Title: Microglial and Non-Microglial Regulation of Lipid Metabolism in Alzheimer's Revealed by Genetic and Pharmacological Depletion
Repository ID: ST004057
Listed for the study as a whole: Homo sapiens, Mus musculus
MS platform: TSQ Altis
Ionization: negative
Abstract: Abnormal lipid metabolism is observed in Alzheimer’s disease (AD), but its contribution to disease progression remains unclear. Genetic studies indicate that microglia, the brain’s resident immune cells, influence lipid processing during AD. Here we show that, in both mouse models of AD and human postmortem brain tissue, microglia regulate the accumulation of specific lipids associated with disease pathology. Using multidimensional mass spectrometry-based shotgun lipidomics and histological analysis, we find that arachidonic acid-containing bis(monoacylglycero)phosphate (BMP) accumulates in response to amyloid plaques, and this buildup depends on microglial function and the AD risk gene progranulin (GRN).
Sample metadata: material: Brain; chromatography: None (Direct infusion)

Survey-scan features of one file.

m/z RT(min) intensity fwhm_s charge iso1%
941.5 0.48 3.9e4 6 - -
975.4 0.48 3.8e4 13 - -
681.4 0.49 7.0e4 15 - -
633.9 0.49 6.7e4 14 - -
632.7 0.49 6.4e4 22 - -
607.2 0.49 6.1e4 12 - -
708.9 0.49 6.0e4 9 - -
638.8 0.49 6.0e4 6 - -
745.8 0.49 5.4e4 8 - -
931.4 0.49 4.6e4 8 - -
650.5 0.49 4.6e4 14 - -
731.5 0.51 9.0e4 22 - -
703.2 0.51 6.7e4 16 - -
671.9 0.51 6.3e4 13 - -
946.4 0.51 5.6e4 14 1 91
640.0 0.51 5.5e4 8 - -
609.5 0.51 4.6e4 10 - -
673.2 0.52 9.2e4 4 - -
760.8 0.52 8.8e4 12 - -
785.4 0.52 8.1e4 7 - -
706.5 0.52 7.1e4 4 - -
916.2 0.52 5.9e4 22 - -
660.5 0.52 5.1e4 7 - -
630.0 0.52 5.1e4 5 - -
998.9 0.52 4.4e4 7 - -
965.9 0.52 4.1e4 6 - -
951.2 0.52 4.0e4 21 - -
693.1 0.53 9.2e4 6 - -
736.2 0.53 8.2e4 15 - -
924.4 0.53 7.0e4 23 - -
801.4 0.53 6.1e4 18 - -
631.2 0.53 6.1e4 13 - -
815.6 0.53 5.6e4 5 - -
952.9 0.53 5.6e4 19 - -
997.0 0.53 5.2e4 13 - -
973.3 0.53 4.2e4 9 - -
938.4 0.53 4.0e4 8 - -
781.5 0.55 9.3e4 23 - -
633.2 0.55 6.6e4 5 - -
712.3 0.55 6.4e4 20 - -
659.6 0.55 6.2e4 4 - -
898.5 0.55 6.0e4 12 - -
604.3 0.55 5.8e4 14 - -
603.5 0.55 3.8e4 10 - -
911.9 0.55 3.6e4 6 - -
608.7 0.56 7.0e4 16 - -
627.8 0.56 6.6e4 25 - -
655.0 0.56 5.7e4 7 - -
881.1 0.56 5.1e4 6 - -
921.0 0.56 5.0e4 4 1 47
969.1 0.56 4.7e4 9 1 90
868.5 0.57 8.0e4 26 - -
660.1 0.57 7.8e4 12 - -
674.1 0.57 6.8e4 16 - -
626.7 0.57 5.3e4 10 - -
996.1 0.57 5.0e4 13 - -
987.1 0.57 4.8e4 15 - -
742.4 0.59 2.0e5 46 - -
783.5 0.59 1.2e5 25 - -
847.3 0.59 8.8e4 6 - -
725.7 0.59 7.8e4 4 - -
667.9 0.59 7.6e4 16 - -
941.2 0.59 6.4e4 4 - -
938.8 0.59 6.3e4 11 - -
620.8 0.59 6.1e4 28 - -
901.8 0.59 6.1e4 6 1 85
642.1 0.59 5.9e4 18 - -
613.8 0.59 5.2e4 6 - -
675.3 0.60 1.2e5 15 - -
632.7 0.60 8.4e4 5 - -
651.7 0.60 7.9e4 15 - -
661.1 0.60 7.4e4 24 - -
657.9 0.60 7.3e4 6 - -
639.2 0.60 7.0e4 17 - -
829.0 0.60 6.8e4 6 - -
862.0 0.60 6.7e4 17 - -
702.0 0.60 6.5e4 8 - -
976.5 0.60 6.1e4 7 - -
602.0 0.60 6.1e4 5 - -
655.9 0.60 5.9e4 4 - -
901.4 0.60 5.8e4 18 - -
829.6 0.60 5.8e4 6 - -
606.4 0.60 5.6e4 18 - -
895.2 0.60 5.6e4 10 - -
855.7 0.60 5.5e4 7 - -
645.8 0.60 5.2e4 11 - -
911.2 0.60 5.1e4 11 - -
649.3 0.60 4.9e4 6 - -
899.6 0.60 4.8e4 16 - -
760.0 0.61 9.8e4 19 - -
802.4 0.61 8.0e4 16 - -
714.8 0.61 7.7e4 18 - -
896.5 0.61 6.9e4 34 - -
825.1 0.61 6.5e4 8 - -
636.1 0.61 5.8e4 16 - -
695.8 0.61 4.8e4 25 - -
908.1 0.61 4.5e4 10 - -
912.8 0.61 4.3e4 9 - -
963.7 0.61 4.2e4 9 - -
612.1 0.61 3.9e4 13 - -
988.8 0.61 3.8e4 14 - -
850.0 0.63 7.4e4 22 - -
909.1 0.63 6.3e4 8 1 72
914.8 0.63 5.0e4 4 - -
979.4 0.63 4.8e4 18 - -
929.2 0.63 4.5e4 17 - -
957.9 0.63 4.2e4 12 - -
721.9 0.64 6.4e4 8 - -
992.7 0.64 5.6e4 7 1 75
803.8 0.64 5.3e4 11 - -
696.8 0.64 5.2e4 8 - -
707.6 0.64 5.1e4 8 - -
980.0 0.64 4.0e4 13 - -
716.5 0.65 1.6e5 30 - -
605.9 0.65 7.2e4 10 - -
855.2 0.65 7.0e4 3 - -
657.3 0.65 7.0e4 18 - -
692.3 0.65 6.5e4 13 - -
827.1 0.65 6.3e4 6 - -
998.9 0.65 5.4e4 10 - -
906.1 0.65 5.4e4 5 1 91
951.8 0.65 5.3e4 13 - -
963.2 0.65 5.2e4 5 - -
992.0 0.65 4.3e4 7 - -
955.3 0.65 3.9e4 13 - -
983.8 0.65 3.1e4 5 - -
658.8 0.67 8.7e4 14 - -
900.4 0.67 8.5e4 23 - -
714.3 0.67 6.8e4 14 - -
827.9 0.67 6.5e4 5 - -
733.3 0.67 6.5e4 13 - -
656.2 0.67 6.0e4 34 - -
949.2 0.67 5.0e4 10 - -
939.6 0.67 4.5e4 4 - -
960.0 0.67 3.8e4 5 - -
816.5 0.68 1.4e5 32 - -
758.8 0.68 7.3e4 3 - -
690.4 0.68 7.2e4 8 - -
643.2 0.68 6.3e4 16 - -
936.9 0.68 5.8e4 32 - -
735.3 0.68 5.5e4 20 - -
986.0 0.68 4.3e4 4 - -
912.4 0.68 3.8e4 4 - -
876.0 0.68 3.4e4 5 - -
804.6 0.69 1.2e5 35 - -
631.7 0.69 7.1e4 26 - -
894.5 0.69 6.2e4 24 - -
616.4 0.69 6.0e4 20 - -
897.9 0.69 4.5e4 6 - -
873.9 0.69 4.4e4 10 - -
665.8 0.71 8.2e4 6 - -
628.7 0.71 6.6e4 12 - -
692.5 0.71 6.0e4 12 - -
958.4 0.71 5.9e4 24 - -
913.4 0.71 5.7e4 11 - -
902.2 0.71 5.1e4 7 - -
968.2 0.71 5.0e4 6 - -
693.0 0.72 9.2e4 5 - -
613.0 0.72 8.4e4 12 - -
630.3 0.72 6.3e4 19 - -
981.4 0.72 5.9e4 6 - -
978.8 0.72 4.8e4 17 - -
954.8 0.72 4.7e4 18 - -
983.4 0.72 4.3e4 17 - -
883.5 0.73 1.2e5 38 - -
719.4 0.73 8.3e4 6 - -
720.3 0.73 8.1e4 9 - -
659.8 0.73 7.6e4 6 - -
608.1 0.73 7.1e4 9 - -
689.8 0.73 6.4e4 7 - -
986.5 0.73 5.3e4 22 - -
985.4 0.73 4.4e4 5 - -
905.0 0.73 4.2e4 6 - -
877.9 0.75 6.7e4 6 - -
875.1 0.75 6.7e4 23 - -
975.7 0.75 5.6e4 14 - -
977.2 0.75 4.4e4 3 - -
754.9 0.76 8.8e4 7 - -
676.7 0.76 8.4e4 11 - -
608.9 0.76 7.8e4 6 - -
867.7 0.76 5.2e4 14 - -
974.8 0.76 4.6e4 10 - -
940.3 0.76 4.1e4 12 - -
956.5 0.76 3.9e4 10 - -
989.5 0.76 3.6e4 6 - -
992.3 0.76 3.1e4 4 - -
678.1 0.78 1.9e5 3 - -
785.0 0.78 7.4e4 6 - -
830.0 0.78 7.1e4 6 - -
867.5 0.78 6.9e4 36 - -
705.9 0.79 7.0e4 7 - -
665.3 0.79 6.2e4 11 - -
898.2 0.79 5.9e4 14 - -
966.9 0.79 5.2e4 12 - -
987.2 0.79 3.9e4 7 - -
675.8 0.80 9.3e4 12 - -
966.4 0.80 6.8e4 12 - -
656.6 0.80 5.9e4 10 - -
908.1 0.80 5.4e4 6 - -
648.5 0.80 5.3e4 11 - -
